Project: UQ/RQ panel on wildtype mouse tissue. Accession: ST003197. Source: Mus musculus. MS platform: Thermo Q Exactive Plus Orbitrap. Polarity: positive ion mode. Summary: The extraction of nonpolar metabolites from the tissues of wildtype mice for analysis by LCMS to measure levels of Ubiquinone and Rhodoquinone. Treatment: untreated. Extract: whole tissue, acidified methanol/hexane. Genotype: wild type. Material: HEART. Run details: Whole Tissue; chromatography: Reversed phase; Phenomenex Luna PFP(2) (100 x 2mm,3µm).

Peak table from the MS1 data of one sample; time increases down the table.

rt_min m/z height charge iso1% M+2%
5.18 889.767 1.7e4 - - -
5.18 796.520 1.7e4 - - -
5.18 710.511 1.5e4 - - -
5.18 682.599 1.5e4 - - -
5.18 836.581 1.5e4 - - -
5.18 687.551 1.4e4 - - -
5.18 629.496 1.3e4 - - -
5.18 746.693 1.1e4 1 75 -
5.19 860.744 2.9e4 - - -
5.19 824.657 2.8e4 1 76 -
5.19 892.689 2.6e4 - - -
5.19 839.676 2.3e4 - - -
5.19 693.463 1.7e4 - - -
5.19 945.736 1.6e4 - - -
5.19 955.743 1.5e4 - - -
5.20 881.650 2.3e4 1 88 -
5.20 834.727 2.1e4 1 56 -
5.20 673.509 1.3e4 - - -
5.20 808.715 1.1e4 - - -
5.21 887.751 2.4e4 - - -
5.21 970.759 1.6e4 - - -
5.22 908.670 2.8e4 - - -
5.22 898.762 2.5e4 - - -
5.22 945.745 2.0e4 - - -
5.22 954.739 1.9e4 - - -
5.22 872.742 1.7e4 - - -
5.22 950.664 1.7e4 - - -
5.22 861.497 1.5e4 - - -
5.22 946.727 1.5e4 - - -
5.22 810.549 1.4e4 - - -
5.22 880.612 1.2e4 - - -
5.22 761.575 1.2e4 - - -
5.23 902.737 2.2e4 1 72 -
5.23 649.436 2.1e4 - - -
5.23 901.685 1.9e4 - - -
5.23 930.769 1.9e4 - - -
5.23 693.457 1.9e4 - - -
5.23 923.630 1.3e4 - - -
5.24 941.726 2.0e4 - - -
5.24 700.547 1.1e4 - - -
5.25 953.713 2.0e4 - - -
5.25 716.554 1.8e4 - - -
5.25 981.274 1.5e4 - - -
5.25 926.743 1.2e4 - - -
5.25 854.729 1.1e4 - - -
5.26 881.755 2.2e4 - - -
5.26 644.617 2.0e4 1 46 -
5.26 702.533 1.5e4 1 52 -
5.26 837.591 1.1e4 - - -
5.27 673.521 1.2e4 - - -
5.27 689.518 1.1e4 - - -
5.28 920.716 2.5e4 - - -
5.28 949.670 1.9e4 - - -
5.28 973.741 1.5e4 - - -
5.28 696.660 1.4e4 - - -
5.28 790.586 1.2e4 - - -
5.29 701.401 2.9e4 - - -
5.29 923.780 2.7e4 - - -
5.29 621.436 2.6e4 - - -
5.29 801.601 1.7e4 - - -
5.29 678.684 1.2e4 - - -
5.30 951.673 2.4e4 - - -
5.30 934.672 2.1e4 - - -
5.30 863.612 2.0e4 - - -
5.30 731.405 1.9e4 - - -
5.30 699.401 1.8e4 - - -
5.30 626.396 1.8e4 - - -
5.30 999.748 1.7e4 - - -
5.30 814.673 1.7e4 - - -
5.30 601.517 1.6e4 - - -
5.30 902.697 1.5e4 - - -
5.31 848.765 1.2e4 - - -
5.31 661.490 1.2e4 - - -
5.31 738.538 1.1e4 - - -
5.32 666.697 2.6e4 - - -
5.32 672.531 2.4e4 - - -
5.32 680.668 1.4e4 - - -
5.32 792.568 1.3e4 - - -
5.33 898.748 2.6e4 - - -
5.33 687.399 2.2e4 1 31 -
5.33 605.417 2.1e4 - - -
5.33 709.129 2.0e4 - - -
5.33 859.686 2.0e4 - - -
5.33 788.618 1.9e4 - - -
5.33 881.768 1.6e4 - - -
5.33 670.420 1.6e4 - - -
5.33 818.475 1.5e4 - - -
5.33 758.573 1.4e4 - - -
5.33 648.474 1.3e4 - - -
5.33 690.196 1.2e4 - - -
5.33 757.578 1.2e4 - - -
5.33 971.757 1.1e4 - - -
5.33 784.593 1.1e4 - - -
5.33 807.560 1.1e4 - - -
5.34 810.566 1.5e4 - - -
5.35 860.737 2.7e4 1 45 -
5.35 688.523 2.3e4 - - -
5.35 667.691 1.4e4 - - -
5.35 874.770 1.2e4 - - -
5.35 815.659 1.1e4 - - -
5.35 787.620 1.1e4 - - -
5.36 855.761 2.7e4 1 50 -
5.36 761.590 2.4e4 - - -
5.36 762.570 1.8e4 - - -
5.36 723.504 1.8e4 - - -
5.36 710.632 1.5e4 - - -
5.36 677.473 1.4e4 - - -
5.36 812.630 1.3e4 - - -
5.36 675.499 1.2e4 - - -
5.37 887.767 2.8e4 - - -
5.37 940.791 2.3e4 - - -
5.37 834.729 1.3e4 - - -
5.37 744.576 1.3e4 - - -
5.38 610.613 2.8e4 - - -
5.38 965.687 2.3e4 - - -
5.38 840.685 2.2e4 - - -
5.38 940.804 2.1e4 - - -
5.38 905.632 2.0e4 - - -
5.38 839.655 1.7e4 - - -
5.38 787.605 1.4e4 - - -
5.39 819.596 1.9e4 - - -
5.39 963.694 1.9e4 - - -
5.39 879.613 1.8e4 - - -
5.39 775.573 1.7e4 - - -
5.39 647.475 1.5e4 - - -
5.39 705.513 1.2e4 - - -
5.40 635.454 1.6e4 - - -
5.40 666.457 1.2e4 - - -
5.40 856.746 1.2e4 - - -
5.40 634.642 1.1e4 - - -
5.40 777.576 1.1e4 - - -
5.41 623.504 2.2e4 - - -
5.41 999.742 2.0e4 - - -
5.41 796.526 1.6e4 - - -
5.41 767.526 1.3e4 - - -
5.41 649.530 1.2e4 - - -
5.41 658.638 1.1e4 - - -
5.41 695.497 1.1e4 - - -
5.42 882.771 1.2e4 - - -
5.42 601.456 1.2e4 - - -
5.43 655.493 1.3e4 - - -
5.43 832.642 1.1e4 - - -
5.44 824.598 1.6e4 1 67 -
5.44 732.547 1.4e4 - - -
5.45 610.604 2.5e4 - - -
5.45 930.770 1.9e4 - - -
5.45 857.662 1.9e4 - - -
5.46 886.708 2.5e4 - - -
5.46 643.365 2.4e4 - - -
5.46 865.677 2.4e4 - - -
5.46 858.665 2.1e4 1 69 -
5.46 649.425 2.0e4 - - -
5.46 818.454 1.7e4 - - -
5.46 955.740 1.4e4 - - -
5.46 902.697 1.3e4 - - -
5.47 927.724 1.9e4 - - -
5.47 904.787 1.9e4 - - -
5.47 931.672 1.5e4 - - -
5.48 928.732 2.5e4 1 80 -
5.48 904.771 2.2e4 - - -
5.48 926.715 1.7e4 - - -
5.48 648.492 1.6e4 - - -
5.48 787.617 1.4e4 - - -
5.49 738.544 1.6e4 - - -
5.49 859.690 1.5e4 - - -
5.49 656.510 1.3e4 - - -
5.49 661.496 1.3e4 - - -
5.49 673.521 1.2e4 - - -
5.49 932.798 1.2e4 - - -
5.51 925.704 2.5e4 - - -
5.51 908.656 2.0e4 - - -
5.51 977.726 1.9e4 - - -
5.52 619.425 2.0e4 - - -
5.52 836.580 1.9e4 - - -
5.52 757.462 1.7e4 - - -
5.52 651.554 1.3e4 1 67 -
5.54 863.618 2.4e4 - - -
5.54 879.585 2.3e4 - - -
5.54 660.493 1.8e4 - - -
5.54 792.575 1.6e4 - - -
5.54 647.478 1.5e4 - - -
5.54 707.485 1.3e4 - - -
5.55 753.504 1.9e4 - - -
5.55 794.608 1.8e4 - - -
5.55 748.547 1.2e4 - - -
5.55 762.566 1.1e4 - - -
5.55 674.507 1.1e4 - - -
5.56 824.090 2.8e4 2 122 -
5.56 837.606 1.6e4 - - -
5.56 816.698 1.2e4 - - -
5.57 716.431 2.9e4 - - -
5.57 718.428 2.5e4 1 37 -
5.57 766.522 2.1e4 - - -
5.57 882.666 1.9e4 - - -
5.58 865.658 2.0e4 - - -
5.59 847.668 2.3e4 1 71 -
5.59 838.622 1.8e4 - - -
5.59 792.567 1.8e4 - - -
5.59 687.385 1.6e4 - - -
5.59 957.692 1.6e4 - - -
